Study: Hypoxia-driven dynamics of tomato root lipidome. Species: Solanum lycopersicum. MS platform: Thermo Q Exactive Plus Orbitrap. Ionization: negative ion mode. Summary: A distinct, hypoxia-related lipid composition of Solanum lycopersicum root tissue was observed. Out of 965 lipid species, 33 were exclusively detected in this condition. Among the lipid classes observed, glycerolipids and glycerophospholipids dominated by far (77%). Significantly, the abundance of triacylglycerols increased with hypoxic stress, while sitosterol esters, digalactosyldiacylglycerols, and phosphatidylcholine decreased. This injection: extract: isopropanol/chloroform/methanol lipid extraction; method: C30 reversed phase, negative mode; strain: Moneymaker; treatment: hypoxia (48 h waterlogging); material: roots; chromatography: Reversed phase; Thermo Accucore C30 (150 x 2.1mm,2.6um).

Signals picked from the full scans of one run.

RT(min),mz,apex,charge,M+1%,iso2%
0.06,336.8590,3.9e5,-,-,-
0.06,188.9325,3.6e5,-,-,-
0.06,209.9264,1.8e5,-,-,-
0.06,248.9608,1.1e5,-,-,-
0.09,217.8652,4.8e5,-,-,-
0.09,180.8614,1.4e5,-,-,-
0.12,156.8939,1.6e5,-,-,-
0.12,136.8710,1.2e5,-,-,-
0.12,275.8799,8.3e4,-,-,-
0.12,283.8562,8.0e4,-,-,-
0.12,204.8820,6.8e4,-,-,-
0.12,157.8621,6.8e4,-,-,-
0.14,206.8828,9.9e4,-,-,-
0.14,203.8832,6.8e4,-,-,-
0.17,216.8792,6.8e4,-,-,-
0.18,133.9224,3.7e5,-,-,-
0.18,114.9328,3.2e5,-,-,-
0.18,101.9323,2.8e5,-,-,-
0.18,144.9159,6.7e4,-,-,-
0.18,115.9230,6.0e4,-,-,-
0.20,241.9135,1.4e5,-,-,-
0.20,176.9125,9.3e4,-,-,-
0.22,100.9246,4.9e5,-,-,-
0.22,144.9781,6.7e4,-,-,-
0.24,213.9182,3.2e5,-,-,-
0.24,130.9278,2.0e5,-,-,-
0.24,101.9227,1.5e5,-,-,-
0.24,228.8536,6.2e4,-,-,-
0.24,150.8885,6.0e4,-,-,-
0.25,257.9086,6.0e5,-,-,-
0.25,213.9103,1.8e5,1,11,-
0.25,228.9055,8.9e4,-,-,-
0.25,247.8796,6.8e4,-,-,-
0.27,133.9224,4.5e5,-,-,-
0.27,303.8987,3.7e5,1,25,8
0.27,156.9801,1.1e5,-,-,-
0.27,106.0397,9.5e4,-,-,-
0.27,293.8700,8.5e4,-,-,-
0.29,134.8937,6.3e5,-,-,-
0.29,199.8505,4.6e5,-,-,-
0.29,114.9328,4.4e5,-,-,-
0.29,119.9307,1.1e5,-,-,-
0.29,146.9303,1.0e5,-,-,-
0.29,201.8585,7.8e4,-,-,-
0.30,101.9400,2.7e5,-,-,-
0.30,371.8859,1.1e5,1,26,-
0.31,134.9206,1.2e5,-,-,-
0.31,160.9174,9.6e4,-,-,-
0.31,187.9260,8.1e4,-,-,-
0.32,258.9009,3.8e5,-,-,-
0.32,101.9228,1.4e5,-,-,-
0.32,210.9160,1.0e5,-,-,-
0.33,114.9328,4.1e5,-,-,-
0.33,200.8583,3.1e5,-,-,-
0.33,259.9008,9.3e4,-,-,-
0.34,200.8509,1.2e5,-,-,-
0.34,258.9087,7.8e4,-,-,-
0.34,144.9281,7.6e4,-,-,-
0.36,130.9278,2.1e5,-,-,-
0.37,144.9166,7.2e4,-,-,-
0.41,100.9246,4.8e5,-,-,-
0.41,114.9328,3.7e5,-,-,-
0.43,129.9352,9.9e4,-,-,-
0.44,163.9209,9.8e4,-,-,-
0.44,115.8799,6.8e4,-,-,-
0.47,134.9206,1.1e5,-,-,-
0.50,100.9246,4.6e5,-,-,-
0.50,114.9328,3.7e5,-,-,-
0.52,115.9154,1.1e5,-,-,-
0.52,144.9165,8.0e4,-,-,-
0.52,220.8771,7.9e4,-,-,-
0.52,144.9790,6.5e4,-,-,-
0.53,175.9237,5.5e4,-,-,-
0.54,146.9375,1.1e5,-,-,-
0.54,115.9160,8.2e4,-,-,-
0.54,219.8783,7.5e4,-,-,-
0.55,200.8841,5.7e4,-,-,-
0.56,158.8921,7.3e4,-,-,-
0.59,174.9255,1.5e5,-,-,-
0.60,133.9224,4.7e5,-,-,-
0.60,129.9352,1.3e5,-,-,-
0.63,130.9278,2.1e5,-,-,-
0.65,115.9611,7.6e4,-,-,-
0.65,120.9213,5.9e4,-,-,-
0.66,147.9259,1.2e5,-,-,-
0.66,116.9237,7.6e4,-,-,-
0.68,341.8575,2.9e5,-,-,-
0.69,148.9380,1.4e5,-,-,-
0.69,340.8598,1.2e5,-,-,-
0.69,115.8786,1.0e5,-,-,-
0.69,144.9165,8.2e4,-,-,-
0.69,287.9038,6.0e4,-,-,-
0.70,119.9230,2.5e5,-,-,-
0.70,190.9206,1.9e5,-,-,-
0.70,196.9213,1.7e5,-,-,-
0.70,144.8653,7.4e4,-,-,-
0.70,158.8921,6.4e4,-,-,-
0.70,150.9334,5.8e4,-,-,-
0.72,130.9277,2.2e5,-,-,-
0.72,343.8523,1.1e5,-,-,-
